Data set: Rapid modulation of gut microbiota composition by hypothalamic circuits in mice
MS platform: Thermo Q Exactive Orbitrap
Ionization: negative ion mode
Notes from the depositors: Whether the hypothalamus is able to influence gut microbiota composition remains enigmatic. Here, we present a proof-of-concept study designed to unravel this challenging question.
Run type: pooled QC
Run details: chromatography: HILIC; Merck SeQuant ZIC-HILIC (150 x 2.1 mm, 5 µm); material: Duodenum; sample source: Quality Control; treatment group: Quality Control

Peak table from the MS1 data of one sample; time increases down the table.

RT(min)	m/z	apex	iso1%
22.43	73.9707	5.3e4	-
22.43	315.8334	4.8e4	-
22.43	151.0624	4.5e4	-
22.43	187.9351	4.5e4	-
22.43	163.9302	3.3e4	-
22.43	450.2855	2.7e4	-
22.48	183.8492	6.4e4	-
22.48	69.0094	4.6e4	-
22.48	400.2795	4.5e4	-
22.54	142.9829	4.5e4	-
22.54	313.0984	4.2e4	-
22.54	181.0729	3.7e4	-
22.59	265.8774	4.2e4	-
22.59	302.9416	3.7e4	-
22.59	171.1037	2.5e4	-
22.64	265.9504	6.9e4	-
22.64	125.0368	5.3e4	-
22.64	185.8461	4.9e4	-
22.64	126.0210	4.5e4	-
22.64	137.0468	4.5e4	-
22.64	248.8872	3.3e4	-
22.64	209.9197	3.3e4	-
22.70	214.8917	3.0e4	-
22.75	68.9958	3.0e5	-
22.75	326.9035	6.3e4	-
22.75	134.0010	2.8e4	-
22.80	213.9173	4.8e4	-
22.86	188.9339	4.4e4	-
22.86	162.9835	4.2e4	-
22.86	90.9666	3.5e4	-
22.86	170.8342	3.3e4	-
22.86	374.8802	3.1e4	-
22.91	72.9933	5.6e4	-
22.91	295.2279	5.2e4	-
22.91	187.9351	5.1e4	-
22.91	148.9812	3.2e4	-
22.96	403.3065	7.1e4	-
22.96	235.9264	5.3e4	-
23.02	174.0029	3.0e5	-
23.02	103.0410	1.3e5	-
23.02	117.0571	7.3e4	-
23.02	181.0377	6.2e4	-
23.02	91.9911	6.1e4	-
23.02	132.0314	5.3e4	-
23.02	84.9437	4.7e4	-
23.02	177.0415	3.4e4	-
23.02	178.9782	3.3e4	-
23.02	195.9065	3.2e4	-
23.02	172.9422	3.1e4	-
23.07	90.9810	4.0e5	-
23.07	175.0258	5.6e4	-
23.07	187.8723	4.9e4	-
23.07	144.9245	3.8e4	-
23.12	90.9820	2.7e5	-
23.12	164.9581	4.5e4	-
23.12	91.0975	4.2e4	-
23.12	188.8587	4.0e4	-
23.12	221.9031	3.6e4	-
23.18	68.9958	2.8e5	-
23.18	155.8754	4.5e4	-
23.18	115.0162	3.8e4	-
23.18	181.9185	3.3e4	-
23.18	173.9664	3.2e4	-
23.23	135.9721	3.4e4	-
23.28	91.0274	4.3e5	-
23.28	90.9802	3.5e5	-
23.28	92.9755	1.2e5	-
23.34	131.0726	6.9e4	-
23.34	118.9053	5.7e4	-
23.34	187.0985	5.7e4	-
23.34	214.9541	4.4e4	-
23.34	159.0674	4.3e4	-
23.34	130.9935	4.0e4	-
23.34	142.9973	3.7e4	-
23.34	180.0674	3.3e4	-
23.34	126.0210	3.0e4	-
23.39	401.8991	4.1e4	-
23.39	282.9407	4.0e4	-
23.39	333.9384	3.3e4	-
23.39	140.0366	3.2e4	-
23.44	91.0282	3.5e5	-
23.44	187.8731	6.1e4	-
23.44	179.9038	4.3e4	-
23.50	116.9085	4.2e4	-
23.55	91.0276	4.3e5	-
23.55	206.9223	5.3e4	-
23.55	93.0103	4.5e4	-
23.55	174.0418	4.5e4	-
23.55	177.0414	4.5e4	-
23.60	68.9957	2.9e5	-
23.60	224.9999	6.0e4	-
23.60	400.2790	4.4e4	-
23.60	241.9895	4.2e4	-
23.60	217.8780	4.0e4	-
23.60	119.0362	3.1e4	-
23.60	192.8564	2.9e4	-
23.66	180.9740	1.7e5	-
23.66	144.0466	3.3e4	-
23.66	159.9874	3.0e4	-
23.66	246.8950	2.7e4	-
23.71	114.9910	4.2e4	-
23.71	144.9930	3.1e4	-
23.76	136.8959	4.7e4	-
23.76	219.0151	4.6e4	-
23.82	277.9065	4.3e4	-
23.82	73.9708	3.9e4	-
23.82	73.0296	3.7e4	-
23.82	228.0647	3.6e4	-
23.87	91.0278	4.6e5	-
23.87	91.0222	8.3e4	-
23.87	115.0414	6.2e4	-
23.87	181.0727	4.0e4	-
23.87	138.8615	3.6e4	-
23.92	245.8949	6.8e5	-
23.92	192.9296	3.4e5	-
23.92	68.9958	2.4e5	-
23.92	226.9097	1.4e5	-
23.92	194.9250	1.3e5	-
23.92	209.9197	1.0e5	-
23.92	260.9160	8.9e4	-
23.92	181.0378	4.5e4	-
23.92	192.0675	4.4e4	-
23.92	148.9198	4.1e4	-
23.92	165.8377	4.1e4	-
23.92	262.9116	3.9e4	-
23.98	228.9050	6.2e4	-
23.98	213.9116	5.1e4	-
23.98	245.9027	3.8e4	-
24.03	146.9246	1.2e5	-
24.03	247.8924	9.9e4	-
24.03	270.9349	5.5e4	-
24.03	238.9320	5.1e4	-
24.03	326.9036	4.7e4	-
24.03	82.9467	4.2e4	-
24.03	317.8303	4.2e4	-
24.03	325.2386	3.8e4	-
24.03	118.9053	3.8e4	-
24.03	185.0576	2.9e4	-
24.14	130.0885	1.7e5	-
24.14	226.0654	6.0e4	-
24.24	90.9811	3.9e5	-
24.24	91.0282	3.6e5	-
24.24	151.0624	4.5e4	-
24.24	190.9503	4.5e4	-
24.24	239.0779	4.4e4	-
24.24	258.8192	3.0e4	-
24.30	91.9908	7.3e4	-
24.30	160.0627	4.4e4	-
24.30	143.0725	3.8e4	-
24.30	62.9854	3.6e4	-
24.30	114.0208	3.5e4	-
24.30	84.9437	3.3e4	-
24.35	75.0090	4.6e5	-
24.35	220.9629	3.5e4	-
24.40	91.0275	4.3e5	-
24.40	157.0129	3.3e5	-
24.40	94.9726	4.7e4	-
24.40	68.9940	4.6e4	-
24.40	164.9581	4.1e4	-
24.40	193.8551	3.3e4	-
24.46	137.0468	4.6e4	-
24.46	243.0098	4.3e4	-
24.46	210.9507	3.0e4	-
24.46	282.8411	2.5e4	-
24.51	188.9339	5.0e4	-
24.56	137.0256	7.3e4	-
24.56	119.0362	6.1e4	-
24.56	192.0678	5.5e4	-
24.56	118.0242	4.8e4	-
24.56	148.9199	3.1e4	-
24.67	209.9497	1.8e5	-
24.67	125.0368	4.1e4	-
24.67	245.9026	3.4e4	-
24.67	247.9174	3.4e4	-
24.72	92.0351	7.2e4	-
24.72	140.0366	3.7e4	-
24.72	182.9010	3.3e4	-
24.78	228.9991	1.7e5	-
24.78	197.8529	1.2e5	-
24.78	275.9060	7.8e4	-
24.78	113.0258	5.3e4	-
24.78	135.9723	3.9e4	-
24.78	132.0680	3.7e4	-
24.83	68.9958	3.5e5	-
24.83	239.0778	4.5e4	-
24.83	169.0883	3.3e4	-
24.83	267.8474	3.0e4	-
24.83	282.9412	2.9e4	-
24.88	210.8679	6.8e4	-
24.88	191.8630	4.6e4	-
24.88	185.8461	3.8e4	-
24.94	239.9040	9.7e4	-
24.94	187.8707	8.5e4	-
24.94	213.9173	6.7e4	-
24.94	423.2753	6.3e4	-
24.94	253.8268	5.3e4	-
24.94	197.0675	4.5e4	-
24.94	192.8564	4.3e4	-
24.94	144.0465	3.9e4	-
24.94	299.9194	3.9e4	-
24.94	178.9783	3.6e4	-
24.94	153.0317	3.2e4	-
24.99	68.9958	3.6e5	-
24.99	182.9809	1.0e5	-
24.99	170.8851	8.8e4	-
24.99	228.9827	8.5e4	-
24.99	187.8552	5.2e4	-
24.99	238.9321	4.6e4	-
24.99	184.9031	4.4e4	-
24.99	163.9300	3.9e4	-
24.99	185.0940	3.5e4	-
24.99	196.9216	2.9e4	-
25.04	215.8813	2.0e5	-
25.04	187.8530	1.0e5	-
25.04	214.9542	5.5e4	-
25.04	126.0210	4.9e4	-
25.04	310.9319	4.0e4	-
25.04	136.8958	3.4e4	-
25.04	125.8740	3.3e4	-
25.10	212.8854	4.5e5	-
25.10	170.8343	2.0e5	-
25.10	213.8840	1.6e5	-
25.10	240.9025	1.2e5	-
25.10	163.8740	1.1e5	-
25.10	96.9612	6.5e4	-
25.10	188.8587	5.6e4	-
25.10	113.0564	5.3e4	-
25.10	291.8991	3.0e4	-
25.15	189.9325	9.8e4	-
25.15	91.9908	6.3e4	-
25.15	222.8305	5.0e4	-
25.15	205.8404	4.0e4	-
25.15	207.8375	3.6e4	-
25.15	138.8615	3.3e4	-
25.15	316.9107	2.7e4	-
25.20	68.9958	3.5e5	-
25.20	91.0150	1.5e5	-
25.20	211.9144	8.4e4	-
25.20	245.9028	3.6e4	-
25.20	131.0475	3.5e4	-
25.20	181.0377	3.4e4	-
25.20	210.9324	2.7e4	-
25.26	91.0275	4.2e5	-
25.26	122.8956	2.8e5	-
25.26	207.9192	1.8e5	-
25.26	195.9066	6.7e4	-
25.26	183.8493	5.1e4	-
25.26	117.0571	4.7e4	-
25.26	160.8802	4.5e4	-
25.26	177.0414	3.0e4	-
25.31	161.8769	6.6e5	-
25.31	186.8985	4.4e5	-
25.31	188.8623	3.5e5	-
25.31	224.9092	1.7e5	-
25.31	182.9978	1.3e5	-
25.31	229.0040	9.4e4	-
25.31	240.9112	8.6e4	-
25.31	146.9613	7.2e4	-
25.31	182.8976	5.2e4	-
25.31	69.0095	3.6e4	-
25.31	343.8939	3.5e4	-
25.31	116.9086	3.3e4	-
25.31	115.0162	3.0e4	-
25.31	134.0506	2.9e4	-
25.36	172.8312	1.2e5	-
25.36	258.9157	1.1e5	-
25.36	128.8793	5.0e4	-
25.36	165.8376	4.5e4	-
25.36	327.2332	4.3e4	-
25.36	88.0046	4.0e4	-
25.36	82.9467	3.8e4	-
25.36	148.9813	3.7e4	-
25.42	188.8956	1.3e5	-
25.42	91.9912	5.9e4	-
25.42	112.0417	5.1e4	-
25.42	220.8990	3.4e4	-
25.47	91.0171	1.0e5	-
25.52	199.8506	4.9e4	-
25.58	145.8634	4.6e4	-
25.58	292.8961	3.0e4	-
25.63	191.8632	6.1e4	-
25.63	140.0366	3.2e4	-
25.63	190.8557	3.2e4	-
25.68	91.0131	1.3e5	-
25.68	188.9501	9.1e4	-
25.68	183.0053	4.0e4	-
25.68	126.9063	3.2e4	-
25.74	68.9958	4.0e5	-
25.74	91.0276	3.6e5	-
25.74	124.8924	1.0e5	-
25.74	453.3051	6.1e4	-
25.74	139.8739	4.4e4	-
25.74	84.9437	3.9e4	-
25.74	304.2365	3.5e4	-
25.74	144.0466	3.0e4	-
25.79	185.8666	9.0e5	-
25.79	180.9007	1.5e5	-
25.79	145.9510	9.6e4	-
25.79	187.8705	9.1e4	-
25.79	94.0122	6.3e4	-
25.79	248.8871	5.5e4	-
25.79	156.0678	4.6e4	-
25.79	299.9311	4.4e4	-
25.79	272.9118	3.3e4	-
25.84	141.8691	4.6e5	-
25.84	168.8881	2.5e5	-
25.84	195.8560	1.0e5	-
25.84	174.8299	5.8e4	-
25.84	178.9214	5.3e4	-
25.84	266.9248	4.1e4	-
25.84	349.8583	3.3e4	-
25.84	242.8997	3.2e4	-
25.90	66.0098	1.1e5	-
25.90	91.0234	7.8e4	-
25.95	68.9958	4.6e5	-
25.95	168.8373	1.4e5	-
25.95	90.9824	1.4e5	-
25.95	90.9904	9.1e4	-
25.95	265.9505	5.8e4	-
25.95	138.8615	3.4e4	-
25.95	150.9927	3.2e4	-
25.95	124.9109	2.9e4	-
26.01	129.9770	8.8e5	-
26.01	182.9978	1.5e5	-
26.01	146.9730	7.9e4	-
26.01	180.0675	4.4e4	-
26.01	172.9867	3.1e4	-
26.06	185.0575	3.7e4	-
26.06	178.9782	3.4e4	-
26.11	182.9828	2.1e5	-
26.11	197.8905	1.8e5	-
26.11	146.9609	6.6e4	-
26.11	183.8494	5.0e4	-
26.11	84.0097	3.9e4	-
26.11	82.9466	3.6e4	-
26.11	247.9890	2.7e4	-
26.17	157.8845	9.4e4	-
26.17	265.8772	4.3e4	-
26.22	259.8160	5.5e5	-
26.22	90.9806	3.5e5	-
26.22	219.8459	1.7e5	-
26.22	265.8507	1.2e5	-
26.22	235.9264	1.1e5	-
26.22	256.8220	1.1e5	-
26.22	221.8429	9.7e4	-
26.22	267.8476	9.2e4	-
26.22	205.8404	8.2e4	-
26.22	261.8129	8.2e4	-
26.22	282.8411	7.7e4	-
26.22	207.8376	6.8e4	-
26.22	149.9925	4.2e4	-
26.22	153.9011	3.2e4	-
26.22	156.0064	3.2e4	-
26.27	187.8726	9.9e4	-
26.27	132.0679	4.7e4	-
26.27	150.8877	3.8e4	-
26.33	194.1042	7.7e4	-
26.33	162.8951	3.0e4	-
26.33	125.9301	2.6e4	-
26.38	170.8718	1.5e5	-
26.38	214.8918	6.4e4	-
26.38	189.8708	6.1e4	-
26.38	217.9923	4.8e4	-
26.38	160.8363	4.3e4	-
26.38	125.0257	4.1e4	-
26.38	228.9041	4.0e4	-
26.38	155.0474	3.8e4	-
26.38	163.9093	3.4e4	-
26.38	336.8161	2.5e4	-
26.38	190.8558	2.4e4	-
26.43	143.8662	3.0e5	-
26.43	315.8335	1.5e5	-
26.43	172.8688	1.1e5	-
26.43	317.8305	9.9e4	-
26.43	191.9296	6.0e4	-
26.43	450.2858	4.4e4	-
26.43	299.9191	4.1e4	-
26.43	237.9506	3.9e4	-
26.43	292.8962	3.8e4	-
26.43	183.8991	3.5e4	-
26.43	173.0102	3.5e4	-
26.43	467.3012	3.5e4	-
26.49	116.0367	2.6e5	-
26.49	142.0521	2.4e5	-
26.49	145.0631	2.2e5	-
26.49	158.0834	1.4e5	-
26.49	201.1252	8.7e4	-
26.49	144.0678	7.8e4	-
26.49	129.0330	7.3e4	-
26.49	199.8876	7.1e4	-
26.49	181.0379	6.6e4	-
26.49	453.2861	6.1e4	-
26.49	192.0675	6.1e4	-
26.49	147.0311	4.2e4	-
26.49	220.9274	4.0e4	-
26.49	188.9339	3.7e4	-
26.54	86.0001	4.0e5	-
26.54	146.9842	9.2e4	-
26.54	126.9064	4.1e4	-
26.54	325.2388	4.0e4	-
